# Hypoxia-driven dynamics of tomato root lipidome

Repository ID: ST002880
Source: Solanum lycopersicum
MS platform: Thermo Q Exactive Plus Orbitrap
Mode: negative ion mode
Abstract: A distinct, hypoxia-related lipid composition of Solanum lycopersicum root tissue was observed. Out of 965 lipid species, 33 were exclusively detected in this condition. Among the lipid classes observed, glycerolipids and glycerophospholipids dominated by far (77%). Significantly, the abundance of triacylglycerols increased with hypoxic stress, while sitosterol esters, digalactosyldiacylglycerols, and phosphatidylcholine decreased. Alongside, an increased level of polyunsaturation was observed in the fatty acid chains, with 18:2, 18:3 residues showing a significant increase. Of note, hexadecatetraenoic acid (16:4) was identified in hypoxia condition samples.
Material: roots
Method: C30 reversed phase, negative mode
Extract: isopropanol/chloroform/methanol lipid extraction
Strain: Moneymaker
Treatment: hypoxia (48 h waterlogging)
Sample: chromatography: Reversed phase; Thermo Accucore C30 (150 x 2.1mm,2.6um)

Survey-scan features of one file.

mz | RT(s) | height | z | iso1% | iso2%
112.9450 | 2181 | 2.7e5 | - | - | -
119.1065 | 2181 | 1.6e5 | - | - | -
112.9460 | 2194 | 2.7e5 | - | - | -
187.0605 | 2196 | 7.7e4 | - | - | -
242.1760 | 2196 | 5.0e4 | - | - | -
127.0388 | 2197 | 1.2e5 | - | - | -
453.2260 | 2197 | 6.4e4 | - | - | -
208.1419 | 2197 | 6.2e4 | - | - | -
102.9553 | 2199 | 9.8e4 | - | - | -
112.9803 | 2204 | 3.1e5 | - | - | -
190.9997 | 2204 | 5.7e4 | - | - | -
145.0495 | 2209 | 4.5e5 | - | - | -
500.2016 | 2209 | 8.3e4 | - | - | -
113.0230 | 2215 | 4.1e5 | - | - | -
249.9780 | 2215 | 2.7e5 | - | - | -
193.0346 | 2215 | 6.5e4 | - | - | -
233.1657 | 2218 | 4.9e4 | - | - | -
113.0238 | 2220 | 2.7e5 | - | - | -
483.2115 | 2220 | 1.5e5 | - | - | -
158.8921 | 2226 | 1.0e5 | - | - | -
112.9461 | 2228 | 2.9e5 | - | - | -
199.0605 | 2235 | 5.8e4 | - | - | -
112.9950 | 2235 | 5.0e4 | - | - | -
112.9874 | 2239 | 2.9e5 | - | - | -
159.0288 | 2239 | 7.5e4 | - | - | -
163.0027 | 2239 | 6.6e4 | - | - | -
112.9975 | 2243 | 1.0e5 | - | - | -
112.9804 | 2249 | 3.1e5 | - | - | -
112.9884 | 2249 | 3.1e5 | - | - | -
225.8970 | 2249 | 5.9e4 | - | - | -
153.0183 | 2251 | 4.9e4 | - | - | -
183.0654 | 2256 | 9.1e4 | - | - | -
112.9461 | 2257 | 2.4e5 | - | - | -
215.0921 | 2257 | 5.5e4 | - | - | -
553.2051 | 2262 | 1.2e5 | - | - | -
496.1890 | 2262 | 8.2e4 | - | - | -
598.1913 | 2264 | 1.2e5 | - | - | -
112.9977 | 2273 | 8.6e4 | - | - | -
112.9907 | 2275 | 8.3e4 | - | - | -
112.9895 | 2280 | 1.4e5 | - | - | -
497.2522 | 2280 | 6.7e4 | - | - | -
113.0231 | 2285 | 3.8e5 | - | - | -
112.9809 | 2285 | 2.9e5 | - | - | -
158.8921 | 2290 | 1.2e5 | - | - | -
112.9802 | 2291 | 2.9e5 | - | - | -
112.9461 | 2291 | 2.4e5 | - | - | -
224.9989 | 2293 | 5.2e4 | - | - | -
138.0185 | 2295 | 4.3e5 | - | - | -
597.1888 | 2301 | 2.7e5 | - | - | -
114.9885 | 2301 | 2.6e5 | - | - | -
187.9411 | 2301 | 1.3e5 | - | - | -
238.9320 | 2303 | 4.6e5 | - | - | -
117.9350 | 2303 | 4.2e5 | - | - | -
232.9297 | 2303 | 3.6e5 | - | - | -
235.9308 | 2303 | 3.3e5 | - | - | -
198.9411 | 2303 | 2.9e5 | - | - | -
202.9391 | 2303 | 2.8e5 | - | - | -
201.9402 | 2303 | 2.4e5 | - | - | -
200.9395 | 2303 | 1.8e5 | - | - | -
206.9419 | 2303 | 1.7e5 | - | - | -
203.9404 | 2303 | 1.6e5 | - | - | -
583.1369 | 2303 | 9.9e4 | - | - | -
303.9135 | 2303 | 7.9e4 | - | - | -
306.9194 | 2303 | 7.0e4 | - | - | -
374.9066 | 2303 | 5.1e4 | - | - | -
204.9398 | 2304 | 4.0e5 | - | - | -
101.9323 | 2304 | 3.6e5 | - | - | -
264.9346 | 2304 | 3.1e5 | - | - | -
452.9230 | 2304 | 2.4e5 | - | - | -
100.9244 | 2304 | 2.2e5 | - | - | -
332.9221 | 2304 | 2.0e5 | - | - | -
400.9094 | 2304 | 1.5e5 | - | - | -
127.0364 | 2304 | 1.5e5 | - | - | -
520.9101 | 2304 | 1.4e5 | - | - | -
196.9463 | 2304 | 1.3e5 | - | - | -
130.9564 | 2304 | 8.6e4 | - | - | -
178.8875 | 2304 | 8.3e4 | - | - | -
112.9977 | 2304 | 7.5e4 | - | - | -
195.9915 | 2306 | 2.9e5 | - | - | -
260.9162 | 2306 | 2.9e5 | - | - | -
157.8999 | 2306 | 2.6e5 | - | - | -
125.9276 | 2306 | 2.3e5 | - | - | -
262.9118 | 2306 | 1.5e5 | - | - | -
328.9039 | 2306 | 1.4e5 | - | - | -
397.8889 | 2306 | 9.2e4 | - | - | -
164.9465 | 2306 | 7.4e4 | - | - | -
261.9142 | 2308 | 3.1e5 | - | - | -
280.8984 | 2308 | 1.8e5 | - | - | -
176.9124 | 2308 | 1.6e5 | - | - | -
329.9016 | 2308 | 9.9e4 | - | - | -
172.8888 | 2308 | 6.6e4 | - | - | -
147.0652 | 2308 | 6.2e4 | - | - | -
115.9132 | 2308 | 5.4e4 | - | - | -
192.8897 | 2309 | 3.7e5 | - | - | -
189.8882 | 2309 | 3.7e5 | - | - | -
186.8873 | 2309 | 3.5e5 | - | - | -
228.9054 | 2309 | 2.9e5 | - | - | -
164.8944 | 2309 | 2.5e5 | - | - | -
158.8921 | 2309 | 2.5e5 | - | - | -
312.8364 | 2309 | 2.4e5 | - | - | -
161.8930 | 2309 | 2.2e5 | - | - | -
115.9148 | 2309 | 1.9e5 | - | - | -
160.9781 | 2309 | 1.4e5 | - | - | -
101.9400 | 2309 | 1.3e5 | - | - | -
116.8856 | 2309 | 1.3e5 | - | - | -
328.8104 | 2309 | 1.2e5 | - | - | -
140.8988 | 2309 | 1.2e5 | - | - | -
161.8846 | 2309 | 1.1e5 | - | - | -
144.8967 | 2309 | 1.1e5 | - | - | -
116.9227 | 2309 | 1.0e5 | - | - | -
159.9820 | 2309 | 9.4e4 | - | - | -
143.8978 | 2309 | 8.8e4 | - | - | -
176.8868 | 2309 | 7.4e4 | - | - | -
243.9060 | 2309 | 7.3e4 | - | - | -
155.8859 | 2309 | 7.2e4 | - | - | -
159.8838 | 2309 | 6.7e4 | - | - | -
226.9625 | 2309 | 6.6e4 | - | - | -
119.0336 | 2309 | 6.3e4 | - | - | -
163.8866 | 2309 | 5.5e4 | - | - | -
173.0297 | 2309 | 5.1e4 | - | - | -
330.8570 | 2311 | 4.8e5 | - | - | -
333.8560 | 2311 | 4.8e5 | - | - | -
274.8958 | 2311 | 4.7e5 | - | - | -
159.8929 | 2311 | 4.4e5 | - | - | -
160.8917 | 2311 | 4.1e5 | - | - | -
156.8938 | 2311 | 4.0e5 | - | - | -
236.0826 | 2311 | 3.7e5 | 1 | 10 | -
335.8561 | 2311 | 3.4e5 | - | - | -
332.8550 | 2311 | 3.1e5 | - | - | -
134.9206 | 2311 | 3.1e5 | - | - | -
144.0655 | 2311 | 3.1e5 | - | - | -
242.9056 | 2311 | 2.6e5 | - | - | -
118.9351 | 2311 | 2.5e5 | - | - | -
101.9227 | 2311 | 2.5e5 | - | - | -
246.8236 | 2311 | 2.1e5 | - | - | -
118.9314 | 2311 | 2.1e5 | - | - | -
148.9378 | 2311 | 1.9e5 | - | - | -
244.8230 | 2311 | 1.4e5 | - | - | -
161.9175 | 2311 | 1.2e5 | - | - | -
243.8239 | 2311 | 1.1e5 | - | - | -
240.8250 | 2311 | 1.1e5 | - | - | -
193.0274 | 2311 | 1.1e5 | - | - | -
115.9405 | 2311 | 1.0e5 | - | - | -
103.9299 | 2311 | 9.5e4 | - | - | -
196.8782 | 2311 | 9.1e4 | - | - | -
159.0388 | 2311 | 7.1e4 | - | - | -
158.8850 | 2311 | 7.1e4 | - | - | -
158.9090 | 2311 | 6.6e4 | - | - | -
175.8879 | 2311 | 6.0e4 | - | - | -
245.8241 | 2311 | 5.9e4 | - | - | -
272.9014 | 2311 | 5.3e4 | - | - | -
293.1761 | 2312 | 3.8e5 | - | - | -
115.9595 | 2312 | 1.9e5 | - | - | -
116.9238 | 2312 | 1.7e5 | - | - | -
160.9901 | 2312 | 1.5e5 | - | - | -
144.9281 | 2312 | 1.3e5 | - | - | -
146.8974 | 2312 | 1.2e5 | - | - | -
222.0304 | 2312 | 1.2e5 | - | - | -
144.9781 | 2312 | 1.1e5 | - | - | -
195.0328 | 2312 | 1.0e5 | - | - | -
194.8826 | 2312 | 9.2e4 | - | - | -
132.9715 | 2312 | 6.5e4 | - | - | -
304.8658 | 2312 | 5.3e4 | - | - | -
115.9151 | 2314 | 2.1e5 | - | - | -
237.0803 | 2314 | 1.1e5 | - | - | -
295.0065 | 2314 | 8.2e4 | - | - | -
132.9153 | 2314 | 6.3e4 | - | - | -
210.8481 | 2314 | 6.2e4 | - | - | -
235.0848 | 2315 | 2.8e5 | - | - | -
193.0376 | 2315 | 1.8e5 | - | - | -
193.9306 | 2315 | 1.7e5 | 1 | 21 | -
144.9162 | 2315 | 1.2e5 | - | - | -
116.8870 | 2315 | 1.0e5 | - | - | -
144.8670 | 2315 | 9.3e4 | - | - | -
192.8820 | 2315 | 6.9e4 | - | - | -
108.9328 | 2315 | 6.6e4 | - | - | -
179.9830 | 2315 | 6.0e4 | - | - | -
198.8846 | 2315 | 5.3e4 | - | - | -
117.9236 | 2317 | 2.5e5 | - | - | -
150.9334 | 2317 | 1.1e5 | - | - | -
191.8830 | 2317 | 7.9e4 | - | - | -
144.9586 | 2317 | 7.7e4 | - | - | -
132.9272 | 2317 | 7.0e4 | - | - | -
115.8785 | 2319 | 1.9e5 | - | - | -
362.8755 | 2319 | 1.6e5 | - | - | -
199.8825 | 2319 | 8.8e4 | - | - | -
150.9800 | 2319 | 8.0e4 | - | - | -
132.9279 | 2319 | 7.5e4 | - | - | -
158.9229 | 2319 | 7.1e4 | - | - | -
229.8536 | 2319 | 6.8e4 | - | - | -
229.9368 | 2319 | 6.4e4 | - | - | -
260.9050 | 2319 | 6.2e4 | - | - | -
144.9312 | 2319 | 5.2e4 | - | - | -
131.0338 | 2320 | 4.7e5 | - | - | -
117.0180 | 2320 | 4.4e5 | - | - | -
159.0653 | 2320 | 3.9e5 | - | - | -
128.9273 | 2320 | 2.9e5 | - | - | -
228.8534 | 2320 | 2.5e5 | - | - | -
116.0340 | 2320 | 1.4e5 | - | - | -
112.9978 | 2320 | 1.1e5 | - | - | -
202.9283 | 2320 | 8.4e4 | - | - | -
174.9331 | 2320 | 7.4e4 | - | - | -
158.9686 | 2320 | 6.9e4 | - | - | -
102.0182 | 2320 | 5.0e4 | - | - | -
390.8704 | 2322 | 6.6e4 | - | - | -
195.9271 | 2322 | 5.0e4 | - | - | -
203.9361 | 2323 | 5.7e4 | - | - | -
116.9687 | 2325 | 1.2e5 | - | - | -
116.9306 | 2325 | 1.0e5 | - | - | -
130.9277 | 2328 | 4.8e5 | - | - | -
300.7842 | 2328 | 9.3e4 | - | - | -
150.8885 | 2328 | 8.3e4 | - | - | -
306.9064 | 2328 | 6.5e4 | - | - | -
115.9154 | 2330 | 1.9e5 | - | - | -
115.8785 | 2330 | 1.8e5 | - | - | -
144.8652 | 2330 | 1.2e5 | - | - | -
102.9364 | 2330 | 6.0e4 | - | - | -
202.8568 | 2331 | 1.5e5 | - | - | -
301.9040 | 2331 | 1.1e5 | - | - | -
275.8958 | 2331 | 9.5e4 | - | - | -
158.9675 | 2331 | 8.7e4 | - | - | -
158.9105 | 2331 | 6.4e4 | - | - | -
260.8436 | 2331 | 6.4e4 | - | - | -
132.8729 | 2331 | 5.6e4 | - | - | -
242.8541 | 2331 | 5.2e4 | - | - | -
319.7769 | 2331 | 5.0e4 | - | - | -
115.9604 | 2333 | 1.6e5 | - | - | -
144.9798 | 2333 | 1.0e5 | - | - | -
132.9726 | 2333 | 6.0e4 | - | - | -
358.8261 | 2335 | 1.2e5 | 1 | 36 | -
201.8489 | 2335 | 8.8e4 | - | - | -
158.9814 | 2335 | 7.4e4 | - | - | -
307.8809 | 2335 | 7.3e4 | - | - | -
159.0398 | 2335 | 6.7e4 | - | - | -
419.8756 | 2335 | 5.6e4 | - | - | -
193.9307 | 2338 | 1.4e5 | - | - | -
117.9237 | 2339 | 2.3e5 | - | - | -
135.8936 | 2343 | 1.1e5 | - | - | -
132.9718 | 2346 | 5.0e4 | - | - | -
100.9245 | 2347 | 4.9e5 | - | - | -
144.9162 | 2351 | 1.2e5 | - | - | -
178.9481 | 2351 | 6.2e4 | - | - | -
144.8661 | 2352 | 1.0e5 | - | - | -
116.8862 | 2352 | 9.7e4 | - | - | -
112.9800 | 2352 | 5.1e4 | - | - | -
115.8792 | 2354 | 1.6e5 | - | - | -
189.0074 | 2354 | 1.2e5 | - | - | -
115.9156 | 2355 | 2.0e5 | - | - | -
144.9283 | 2358 | 1.2e5 | - | - | -
116.9315 | 2358 | 8.6e4 | - | - | -
144.8667 | 2358 | 8.3e4 | - | - | -
116.8868 | 2358 | 7.3e4 | - | - | -
112.9877 | 2358 | 5.3e4 | - | - | -
144.9797 | 2360 | 9.4e4 | - | - | -
116.9237 | 2365 | 1.1e5 | - | - | -
115.9154 | 2366 | 2.0e5 | - | - | -
158.9676 | 2366 | 7.1e4 | - | - | -
144.0655 | 2368 | 9.5e4 | - | - | -
189.9308 | 2368 | 5.8e4 | - | - | -
127.0388 | 2371 | 1.2e5 | - | - | -
115.9157 | 2374 | 1.6e5 | - | - | -
115.9592 | 2377 | 1.2e5 | - | - | -
146.9221 | 2379 | 5.2e5 | - | - | -
112.9801 | 2379 | 5.3e4 | - | - | -
116.9678 | 2385 | 7.7e4 | - | - | -
115.9150 | 2387 | 1.8e5 | - | - | -
144.9783 | 2387 | 9.3e4 | - | - | -
117.9238 | 2391 | 2.0e5 | - | - | -
116.9237 | 2394 | 1.1e5 | - | - | -
144.8669 | 2396 | 8.5e4 | - | - | -
116.8871 | 2396 | 7.0e4 | - | - | -
146.9222 | 2398 | 5.1e5 | - | - | -
100.9245 | 2405 | 3.8e5 | - | - | -
103.9298 | 2405 | 5.1e4 | - | - | -
144.9173 | 2413 | 8.6e4 | - | - | -
116.9237 | 2415 | 1.0e5 | - | - | -
158.9813 | 2415 | 5.9e4 | - | - | -
130.9277 | 2418 | 3.8e5 | - | - | -
116.9318 | 2420 | 7.1e4 | - | - | -
146.9219 | 2424 | 4.8e5 | - | - | -
201.1127 | 2424 | 2.8e5 | - | - | -
215.1284 | 2424 | 1.1e5 | - | - | -
115.9152 | 2429 | 1.6e5 | - | - | -
115.8794 | 2432 | 1.5e5 | - | - | -
112.9978 | 2432 | 7.4e4 | - | - | -
115.9156 | 2435 | 1.7e5 | - | - | -
146.9221 | 2446 | 5.0e5 | - | - | -
115.8796 | 2454 | 1.2e5 | - | - | -
